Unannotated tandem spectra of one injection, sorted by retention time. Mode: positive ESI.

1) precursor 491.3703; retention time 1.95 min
117.0091/7
147.0218/5
165.0311/11
183.0415/12
211.1295/10
215.0829/4
229.0021/42
239.1646/5
303.2279/3
379.1041/10
379.1685/6
403.3558/4
417.1702/5
431.3495/10
435.1701/100
435.2280/8
491.3721/74

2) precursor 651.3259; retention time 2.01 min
59.0638/1
104.1075/3
163.1108/5
184.0724/1
219.1741/23
433.1443/1
483.1319/1
523.3639/1
539.2045/3
539.2319/1
591.2856/2
591.3782/1
595.2587/20
651.3223/100

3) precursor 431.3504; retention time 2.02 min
67.0544/2
91.0547/2
109.1010/2
187.1463/3
287.2303/5
311.2912/3
312.2942/17
371.2191/7
395.3236/11
403.3573/25
413.3482/50
431.3550/100

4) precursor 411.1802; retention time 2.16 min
133.0645/100
135.0809/4
213.0889/4
243.1030/3
261.1111/5
277.1069/12
296.1835/8
310.1685/3
351.2270/8
411.1795/68

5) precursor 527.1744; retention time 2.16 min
57.0706/1
89.0608/5
133.0855/8
134.0898/2
177.1122/3
178.1138/2
184.0751/4
185.0773/2
186.0757/2
221.1371/1
223.0515/2
224.0551/2
261.1309/1
280.1211/1
283.1695/1
321.0299/1
327.1997/11
328.2034/12
443.3291/1
443.3493/1
454.1248/8
457.1476/5
457.1625/2
471.1130/14
509.4009/1
510.1870/22
510.4073/21
527.1703/100

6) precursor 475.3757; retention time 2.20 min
295.1945/100
313.2044/45
331.2155/7
355.2155/22
355.2504/14
363.1706/5
373.2271/6
373.2614/4
415.2740/4
475.3774/25

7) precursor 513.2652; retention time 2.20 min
184.0720/8
185.0750/4
186.0793/4
187.0847/3
233.1096/3
289.1489/6
295.1965/7
313.2008/3
393.2659/4
453.1130/5
453.1840/100
454.3274/6
456.1411/17
457.1422/41
457.1593/10
471.1946/53
495.3431/6
496.4003/6
513.2670/82

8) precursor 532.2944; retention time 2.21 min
104.1072/4
119.0857/100
120.0888/38
133.0646/19
134.0681/7
235.1478/4
236.1516/4
307.1172/5
308.1215/4
397.2012/4
398.2050/12
411.1801/4
412.1837/10
473.2646/29

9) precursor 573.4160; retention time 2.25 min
235.0624/1
387.3252/1
419.1827/1
421.3357/1
441.3279/1
453.1832/19
457.1454/1
459.3554/1
471.1940/8
471.2449/1
495.3069/1
513.1406/1
513.2482/1
513.3235/4
513.3447/1
519.4206/1
531.3328/1
532.1694/2
537.4321/4
541.3874/1
546.3528/1
553.2556/4
555.4414/9
571.6096/1
573.4143/100

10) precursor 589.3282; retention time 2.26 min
59.0624/20
531.2743/1
587.5320/1
589.3278/100

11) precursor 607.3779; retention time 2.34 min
104.1078/4
321.1206/24
327.1799/8
377.1863/51
487.3026/23
505.3216/14
524.3793/36
546.3713/10
547.3555/100

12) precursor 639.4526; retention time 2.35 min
331.1320/1
359.2178/4
361.2353/3
369.1726/1
377.0994/3
387.2007/3
433.1516/3
524.3703/1
557.3718/2
579.3992/1
583.2614/1
598.1322/1
621.4440/2
639.4561/100

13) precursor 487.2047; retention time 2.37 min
81.0682/2
119.0921/2
219.0529/21
307.2453/8
341.3128/6
443.2559/3
487.2024/100

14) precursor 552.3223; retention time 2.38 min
86.0957/1
88.1124/37
133.0848/3
184.0727/16
186.0776/3
235.1493/29
286.1022/2
327.2009/2
331.1451/23
449.2551/11
449.2704/8
455.1313/4
455.1621/3
478.3345/4
496.3439/11
499.4073/1
499.4294/3
499.4531/2
506.3574/3
511.1959/20
534.4630/10
535.4456/5
552.3223/100

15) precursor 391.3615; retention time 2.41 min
67.0544/4
71.0880/3
131.0858/4
149.0229/93
167.0332/9
220.1234/3
235.1486/8
237.1621/6
261.1483/3
279.1601/3
331.0448/3
331.1468/35
391.3571/100

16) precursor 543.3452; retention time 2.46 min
86.0980/1
104.1070/12
162.9462/2
184.0730/1
236.9819/1
240.0989/2
260.9231/1
296.0537/1
316.9487/1
323.2244/1
341.3039/4
343.6594/1
373.1964/1
447.2153/2
447.2859/1
459.2197/4
460.2186/1
477.2331/2
503.2412/2
504.8006/1
506.2900/4
506.3613/14
507.2966/1
507.3634/2
513.8083/6
514.3077/3
541.6062/1
543.3452/100

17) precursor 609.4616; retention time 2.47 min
71.0737/2
86.0968/20
146.9814/1
184.0732/1
198.0888/2
327.2271/2
341.3065/3
487.2826/8
489.3267/1
538.3870/12
546.4133/1
556.4318/1
574.4510/1
592.4601/1
609.4589/100

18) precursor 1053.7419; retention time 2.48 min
104.1067/1
184.0710/1
471.3036/2
506.3607/2
524.3722/14
529.3698/1
530.3810/9
538.3812/1
627.4712/1
1044.3705/1
1047.7373/13
1050.3561/1
1053.7474/100

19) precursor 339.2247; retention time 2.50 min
81.0707/3
95.0879/4
98.9752/4
109.1007/3
114.9595/18
121.1028/4
135.1152/5
137.1309/7
139.1106/4
153.1270/3
185.0115/4
261.2279/6
279.2319/52
283.1649/3
289.2499/8
297.2409/20
307.2645/13
321.2104/100
321.2806/10
339.2245/46

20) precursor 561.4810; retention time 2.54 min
104.1056/1
121.1033/1
157.0836/1
179.1783/1
257.1920/1
262.0812/1
281.1747/1
293.2488/3
321.2389/1
321.2870/2
398.2921/2
405.3796/1
421.3361/1
427.3380/1
433.3897/1
457.3496/4
459.2113/1
463.3776/1
477.3807/1
479.2018/8
501.1905/1
502.3000/1
503.2525/10
520.2750/2
525.4772/2
543.4476/7
543.4804/7
561.4869/100

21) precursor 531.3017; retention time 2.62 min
119.0858/100
133.0646/19
235.1474/5
243.1014/3
263.1272/4
307.1173/6
397.2011/10
411.1805/10

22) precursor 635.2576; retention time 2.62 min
177.1168/14
184.0760/22
355.2173/59
373.2262/68
553.2535/100
581.2397/29
605.3297/20
633.4499/14
635.2520/7

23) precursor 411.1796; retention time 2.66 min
105.0695/8
133.0644/98
135.0794/4
157.0995/6
179.1170/4
197.1295/5
277.1108/24
310.2191/15
328.2201/3
361.2672/6
365.1861/6
379.3190/5
411.1804/100

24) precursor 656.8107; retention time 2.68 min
525.1808/8
526.1849/4
527.1865/6
528.1906/5
581.2444/38
582.2471/9
583.2505/18
584.2530/32
637.3067/91
638.3082/19
639.3115/34
640.3154/100
648.2945/3
654.3319/13
656.8102/16

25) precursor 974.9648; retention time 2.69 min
581.2440/14
637.3074/100
638.3113/21
654.3329/16
655.3384/4
659.2896/75
660.2914/15
966.4479/3
974.9630/51

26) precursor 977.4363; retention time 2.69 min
659.2891/100
660.2930/20
977.4410/72

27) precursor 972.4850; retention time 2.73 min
581.2437/13
637.3066/100
638.3097/20
654.3334/26
655.3365/5
972.4842/17

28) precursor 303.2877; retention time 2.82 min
88.1150/60
89.0588/40
100.1079/21
138.9655/100

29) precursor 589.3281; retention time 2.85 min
59.0625/32
571.4478/1
589.3279/100

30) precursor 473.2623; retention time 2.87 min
59.0616/41
88.1130/24
413.1707/42
420.3881/21
455.3290/22
473.2674/100

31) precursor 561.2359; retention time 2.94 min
501.2937/1
502.2984/5
505.1814/1
525.4653/1
543.4774/1
561.2385/100

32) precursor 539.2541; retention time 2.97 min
107.0485/7
115.0525/2
131.0506/4
131.0860/7
133.0642/3
144.0573/4
159.0799/49
175.0139/14
184.0732/6
185.0758/3
231.0778/10
253.1214/6
357.0589/2
479.2025/2
483.1962/21
521.3792/6
539.2570/100

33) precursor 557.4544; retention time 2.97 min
107.0532/3
131.0845/2
145.0604/3
159.0800/14
160.0838/7
217.0857/7
225.0655/3
232.0825/5
247.0971/4
253.1236/3
257.0838/2
266.9992/3
356.0782/3
357.0673/5
358.0669/6
372.1057/3
372.1143/4
373.0969/4
374.0970/12
401.3489/3
439.6503/3
482.3784/14
484.1981/14
513.3908/2
521.4341/4
539.4473/8
540.2577/51
557.4555/100

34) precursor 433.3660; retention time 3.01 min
119.0803/4
119.0880/3
120.0974/4
147.0419/2
147.1146/17
155.0802/9
163.0150/2
167.0695/18
207.1736/5
217.1616/11
223.0598/5
244.9969/26
279.1149/6
283.2641/12
321.0251/10
321.0416/7
373.2391/18
377.0985/21
397.3469/11
415.3575/37
416.2154/41
433.3713/100

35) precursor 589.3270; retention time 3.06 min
59.0615/48
119.0864/2
571.4747/3
589.3254/100

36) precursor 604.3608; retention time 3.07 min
59.0617/5
74.0981/39
88.1118/17
104.1085/4
323.2765/23
324.2757/17
399.2505/7
531.2668/16
544.3748/8
546.3533/41
587.3167/13
602.4243/13
604.3619/100

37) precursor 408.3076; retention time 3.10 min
81.0190/10
94.0275/5
133.0853/5
149.0226/6
150.0885/5
164.1051/5
178.1188/5
192.1351/6
195.1216/27
206.1514/10
220.1665/7
221.1739/68
222.1822/5
236.1620/4
248.1637/7
249.1713/4
250.1775/100
266.1724/38
362.3007/25
391.3419/18
406.2946/15
408.3094/99

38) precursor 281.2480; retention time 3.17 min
67.0567/5
95.0853/3
98.9766/4
119.0827/5
121.0298/13
121.1008/3
122.0313/7
123.0336/4
133.0981/4
147.1164/3
149.0229/79
150.0260/73
151.0277/100
151.1169/4
183.1370/3
187.1144/5
189.1611/3
203.1789/4
205.0925/5
206.0875/8
207.0920/14
221.2237/3
245.2270/10
263.2366/16
281.2455/35

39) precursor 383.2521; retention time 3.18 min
323.2251/100
341.2354/40
359.2443/3
383.2534/35

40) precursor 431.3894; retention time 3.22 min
137.0954/5
165.0900/81
166.0963/5
312.3011/9
330.2468/7
371.1709/9
413.3459/5
431.3888/100

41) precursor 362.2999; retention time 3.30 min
57.0738/4
71.0870/4
95.0845/4
109.1007/4
253.2520/23
271.2642/5
327.2893/100
345.2993/56
362.3018/11

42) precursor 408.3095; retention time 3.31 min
81.0193/11
94.0263/6
122.0567/4
136.0723/3
149.0231/6
150.0875/9
164.1049/4
178.1177/9
192.1347/4
195.1207/9
206.1516/7
220.1668/14
221.1738/74
222.1827/5
235.1812/3
236.1615/4
248.1621/8
250.1770/100
266.1718/22
294.1656/4
334.3052/3
362.3004/35
391.3444/11
408.3099/52

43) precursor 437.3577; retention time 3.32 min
88.1129/3
113.1343/5
149.0224/10
150.0271/13
167.0355/4
168.0384/3
189.1619/3
217.0534/17
235.0670/16
237.1907/7
256.9685/5
261.0463/11
279.0520/13
279.1617/3
280.1644/4
303.1194/5
355.2610/5
355.2785/6
377.1263/63
387.3195/5
391.2875/5
392.2852/17
395.1364/13
405.3293/7
419.3578/15
419.3846/11
420.3765/7
437.3599/100

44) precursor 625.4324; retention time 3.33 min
104.1047/1
165.0899/7
345.2689/1
347.3029/4
431.4045/3
432.3953/7
565.2401/5
565.2887/4
565.3239/1
565.3441/13
583.3695/1
607.4677/7
607.4973/7
625.4302/100

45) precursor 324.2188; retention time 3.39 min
112.0764/12
146.0640/5
149.0219/100
150.1310/4
203.1411/5
205.0844/42
263.9830/6
279.1575/72
282.1829/4

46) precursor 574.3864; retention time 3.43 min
81.0687/2
104.1060/4
146.9812/3
205.0825/2
277.2157/6
279.1616/3
279.2304/4
369.3356/4
373.3064/2
427.3138/2
460.3491/1
515.3137/40
521.4404/5
539.4510/7
556.4393/5
557.4600/19
574.3851/100

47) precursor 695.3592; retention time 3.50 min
59.0625/13
580.5355/15
635.4006/1
635.4398/3
635.4598/3
637.3427/5
637.3979/1
695.3635/100

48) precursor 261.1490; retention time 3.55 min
98.9761/100
99.9823/33
139.9998/51
141.0050/18
159.0301/63
159.9978/15
160.0336/7

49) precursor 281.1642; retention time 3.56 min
98.9833/6
122.0317/7
123.0307/5
149.0221/55
150.0248/73
151.0274/100
161.0373/4
205.0867/7
206.0903/5
207.0900/15
263.2346/6

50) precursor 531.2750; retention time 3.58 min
119.0851/59
133.0642/15
235.1432/3
243.1010/6
307.1151/3
397.2002/6
411.1808/3
531.2738/100

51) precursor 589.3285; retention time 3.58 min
59.0623/17
544.3448/2
589.3262/100

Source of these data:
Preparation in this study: Serum lipid extraction.
Method: LC-QTOF positive mode
Run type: pooled QC
Data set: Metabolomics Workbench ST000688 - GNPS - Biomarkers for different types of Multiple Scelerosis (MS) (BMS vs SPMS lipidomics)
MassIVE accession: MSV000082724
